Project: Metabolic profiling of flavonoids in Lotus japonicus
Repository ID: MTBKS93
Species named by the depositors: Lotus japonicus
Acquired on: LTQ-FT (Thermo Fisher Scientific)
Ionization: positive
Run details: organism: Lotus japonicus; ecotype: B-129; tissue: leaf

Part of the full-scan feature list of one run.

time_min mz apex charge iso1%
40.19 266.234 2.7e5 - -
40.28 294.265 3.4e5 1 16
40.30 312.008 3.5e5 - -
40.47 312.008 8.6e5 1 12
40.72 294.265 3.6e5 - -
40.86 294.265 3.5e5 1 16
41.00 294.265 3.3e5 1 16
41.04 667.301 1.3e5 1 34
41.12 266.234 2.5e5 - -
41.14 294.265 3.5e5 - -
41.24 294.265 3.4e5 - -
41.24 536.236 2.3e5 1 21
41.26 519.209 6.9e5 1 26
41.26 541.192 2.2e5 1 24
41.43 294.265 3.4e5 1 16
41.87 266.234 2.5e5 - -
41.90 294.265 3.5e5 - -
41.92 271.189 7.1e5 - -
42.07 294.265 3.2e5 1 16
42.13 294.265 3.4e5 1 15
42.13 266.234 2.5e5 - -
42.19 271.189 6.9e5 1 12
42.24 294.265 3.3e5 - -
42.30 294.265 3.3e5 1 14
42.44 294.265 3.4e5 - -
42.44 1121.582 3.2e5 1 61
42.44 266.234 2.6e5 - -
42.51 271.189 7.0e5 1 14
42.55 294.265 3.4e5 1 18
42.65 294.265 3.4e5 - -
42.86 252.218 2.0e5 1 12
42.97 294.265 3.2e5 - -
43.05 266.234 3.0e5 1 12
43.08 294.265 3.4e5 - -
43.16 294.265 3.4e5 - -
43.18 967.351 2.3e5 1 49
43.39 697.201 2.7e5 1 32
43.39 714.228 1.3e5 1 31
43.43 266.234 2.5e5 - -
43.44 294.265 3.4e5 - -
43.51 1091.571 3.1e5 1 61
43.60 266.234 2.4e5 - -
43.60 1123.686 2.3e5 1 72
43.60 929.466 1.3e5 1 41
43.61 465.235 1.9e6 1 22
43.61 447.224 8.4e5 1 20
43.61 482.262 7.9e5 1 22
43.61 487.217 7.5e5 1 21
43.61 271.189 6.7e5 1 14
43.61 951.448 4.1e5 1 44
43.61 946.493 2.7e5 1 44
43.61 285.171 1.8e5 1 14
43.63 294.265 3.5e5 - -
43.63 527.149 1.3e5 1 21
43.67 294.265 3.4e5 - -
43.73 271.189 6.8e5 - -
43.81 294.265 3.3e5 - -
44.08 294.265 3.2e5 1 16
44.08 266.234 2.2e5 - -
44.08 459.224 1.4e5 1 21
44.17 294.265 3.4e5 - -
44.48 330.019 2.1e5 1 10
44.49 328.022 7.1e5 - -
44.56 507.066 8.0e5 1 20
44.56 511.061 2.8e5 1 23
44.57 326.024 1.4e6 1 12
44.57 445.144 3.2e5 1 21
44.57 330.019 2.0e5 - -
44.62 330.019 1.8e5 - -
44.63 631.299 2.8e5 2 69
44.91 294.265 3.1e5 - -
44.99 266.234 2.2e5 - -
45.13 294.265 3.1e5 1 16
45.24 294.265 3.0e5 1 2
45.39 413.180 1.3e5 1 18
46.03 294.265 3.3e5 1 16
46.23 294.265 3.5e5 1 15
46.29 294.265 3.2e5 - -
46.57 266.234 2.4e5 - -
46.60 651.306 1.4e5 1 38
46.70 294.265 3.3e5 - -
46.90 294.265 3.3e5 - -
46.95 294.265 3.1e5 - -
47.02 266.234 2.4e5 - -
47.34 266.234 2.2e5 - -
47.50 294.265 3.2e5 - -
47.50 266.234 2.3e5 - -
47.75 266.234 2.2e5 - -
47.85 294.265 3.1e5 1 16
47.92 294.265 3.0e5 - -
47.96 266.234 2.3e5 - -
48.07 376.040 6.7e5 - -
48.07 380.034 2.0e5 1 17
48.30 769.389 1.5e5 1 38
48.32 294.265 2.8e5 - -
48.36 266.234 2.3e5 1 13
48.60 294.265 3.0e5 - -
48.95 271.189 7.3e5 1 13
49.05 521.168 1.7e5 1 32
49.06 294.265 3.0e5 1 15
49.22 266.234 2.2e5 - -
49.51 294.265 2.8e5 1 15
49.55 1045.528 1.4e5 1 60
49.61 294.265 2.9e5 - -
49.84 609.283 3.9e5 1 36
49.87 266.234 2.2e5 1 15
49.91 810.419 2.4e5 2 85
49.92 378.037 6.3e5 1 16
49.96 266.234 2.2e5 - -
50.11 282.281 2.2e5 1 16
50.11 260.114 1.3e5 1 10
50.17 431.136 1.5e5 - -
50.19 609.286 2.6e5 1 34
50.42 376.042 1.5e5 1 11
51.17 376.040 1.5e5 1 15
51.21 814.989 1.3e5 - -
51.22 816.987 1.4e5 - -
51.38 482.984 1.5e5 - -
51.71 810.421 3.5e5 2 81
51.77 610.289 1.8e5 - -
51.83 814.998 3.1e5 - -
51.84 814.991 3.1e5 - -
51.87 818.988 1.7e5 1 29
51.94 480.987 3.1e5 1 16
51.94 478.990 2.1e5 - -
52.05 609.295 4.4e5 1 33
52.05 480.993 3.5e5 1 15
52.14 818.992 1.5e5 1 32
52.34 814.989 2.7e5 - -
52.34 816.986 2.7e5 - -
52.34 810.917 2.2e5 - -
52.39 814.996 2.9e5 - -
52.40 810.420 3.3e5 1 41
52.42 818.989 1.7e5 - -
52.44 609.285 5.0e5 - -
52.44 480.987 3.2e5 1 16
52.44 478.989 2.1e5 1 18
52.50 816.986 2.2e5 - -
52.54 480.988 3.1e5 - -
52.65 816.987 2.6e5 - -
52.65 480.985 1.8e5 - -
52.65 610.286 1.4e5 - -
52.66 479.004 2.2e5 - -
52.69 478.996 2.2e5 - -
52.69 482.993 1.7e5 - -
52.69 610.308 1.4e5 - -
52.75 814.994 3.0e5 - -
52.77 810.421 3.3e5 2 89
52.77 816.991 3.0e5 - -
52.77 478.989 2.1e5 - -
52.77 610.288 1.7e5 - -
52.77 482.984 1.6e5 1 16
52.88 816.983 2.0e5 - -
52.95 478.992 2.2e5 - -
52.95 818.991 1.8e5 - -
52.95 482.986 1.7e5 - -
52.95 811.427 1.4e5 - -
52.97 609.285 5.0e5 1 35
53.04 480.987 3.2e5 - -
53.13 814.989 2.8e5 1 31
53.13 818.983 1.6e5 - -
53.30 478.989 2.0e5 - -
53.32 810.419 3.2e5 - -
53.32 814.993 3.0e5 1 29
53.32 818.987 1.6e5 - -
53.32 482.984 1.6e5 - -
53.44 609.283 4.4e5 1 36
53.44 810.419 3.4e5 2 86
53.44 814.992 3.0e5 1 29
53.44 818.986 1.6e5 - -
53.53 814.991 2.8e5 - -
53.58 480.987 3.3e5 - -
53.58 478.989 2.3e5 - -
53.58 482.984 1.8e5 - -
53.65 308.003 1.4e5 1 10
53.65 812.995 1.3e5 1 28
53.67 609.285 5.4e5 1 34
53.67 810.421 3.3e5 2 88
53.67 814.993 3.3e5 1 31
53.67 818.988 1.8e5 1 29
53.77 478.995 2.3e5 - -
53.85 818.985 1.6e5 - -
53.91 480.988 3.4e5 - -
53.94 478.992 2.3e5 1 17
53.94 482.987 1.7e5 - -
53.97 816.992 3.0e5 - -
53.97 610.289 1.7e5 1 18
54.01 818.998 1.7e5 - -
54.03 810.419 3.2e5 2 86
54.03 478.989 2.1e5 1 16
54.03 482.984 1.6e5 - -
54.06 814.990 2.8e5 1 32
54.09 818.986 1.6e5 1 30
54.16 609.285 4.9e5 - -
54.25 814.990 3.2e5 1 30
54.25 810.416 3.2e5 2 89
54.25 818.985 1.8e5 1 29
54.36 480.989 3.1e5 1 16
54.36 810.440 2.4e5 1 47
54.50 609.283 4.9e5 1 34
54.50 810.419 3.3e5 2 83
54.50 482.984 1.4e5 1 16
54.51 814.992 3.6e5 1 28
54.51 818.986 1.9e5 1 31
54.68 816.993 3.4e5 - -
54.72 482.985 1.6e5 1 16
54.72 308.002 1.3e5 1 11
54.77 810.424 3.3e5 - -
54.89 609.286 4.9e5 - -
54.89 818.987 1.8e5 1 28
54.92 814.992 3.2e5 1 29
54.92 810.920 2.9e5 - -
54.92 812.995 1.3e5 1 30
54.97 610.290 1.7e5 1 19
55.07 816.997 3.0e5 - -
55.07 815.000 3.0e5 - -
55.07 810.931 2.8e5 - -
55.07 478.989 1.9e5 1 17
55.07 482.984 1.5e5 1 14
55.14 814.990 3.2e5 - -
55.14 810.417 3.1e5 2 92
55.14 816.987 3.1e5 - -
55.14 818.985 1.7e5 - -
55.27 816.990 2.9e5 - -
55.28 482.988 1.6e5 1 13
55.30 810.420 3.3e5 2 86
55.33 810.935 2.4e5 - -
55.33 478.993 2.0e5 1 17
55.33 610.295 1.6e5 1 17
55.46 480.986 3.2e5 1 16
55.46 478.989 2.1e5 1 17
55.46 811.424 1.4e5 - -
55.50 610.288 1.7e5 1 17
55.52 818.986 1.8e5 1 29
55.53 814.991 3.2e5 1 30
55.67 480.990 3.1e5 - -
55.67 482.989 1.6e5 - -
55.71 817.005 2.8e5 - -
55.71 810.937 2.3e5 1 18
55.71 478.993 2.2e5 - -
55.71 819.005 1.5e5 - -
55.84 810.418 3.6e5 2 86
55.84 814.992 3.3e5 1 31
55.84 482.983 1.4e5 - -
55.85 812.995 1.3e5 1 33
55.87 818.985 1.8e5 - -
55.89 609.284 4.9e5 1 35
55.92 482.988 1.6e5 - -
55.98 819.003 1.5e5 1 31
56.00 478.990 2.0e5 1 17
56.16 610.286 1.8e5 - -
56.16 818.986 1.7e5 - -
56.16 1101.700 1.3e5 1 60
56.21 810.418 3.2e5 2 86
56.23 814.994 3.2e5 1 27
56.23 610.292 1.7e5 - -
56.24 810.429 3.0e5 2 94
56.24 480.987 2.7e5 1 16
56.24 818.995 1.5e5 1 28
56.24 310.001 1.3e5 - -
56.36 609.285 4.5e5 1 34
56.36 810.417 3.1e5 - -
56.36 480.987 2.7e5 1 11
56.36 478.990 1.9e5 1 13
56.36 818.985 1.5e5 - -
56.43 480.989 3.1e5 1 13
56.43 817.002 3.0e5 - -
56.43 810.433 3.0e5 2 87
56.43 815.006 2.7e5 1 34
56.43 478.992 2.1e5 1 14
56.43 610.293 1.8e5 - -
56.44 814.991 2.9e5 1 30
56.44 308.004 1.4e5 1 11
56.44 811.421 1.3e5 - -
56.46 480.986 2.5e5 1 16
56.51 610.287 1.7e5 - -
56.56 818.984 1.4e5 - -
56.58 819.001 1.6e5 - -
56.63 810.418 3.5e5 1 38
56.63 814.991 3.5e5 - -
56.63 812.995 1.4e5 - -
56.72 308.004 1.5e5 - -
56.74 810.923 3.2e5 - -
56.75 818.990 1.7e5 - -
56.75 309.999 1.4e5 - -
56.75 811.423 1.3e5 - -
56.83 812.996 1.3e5 - -
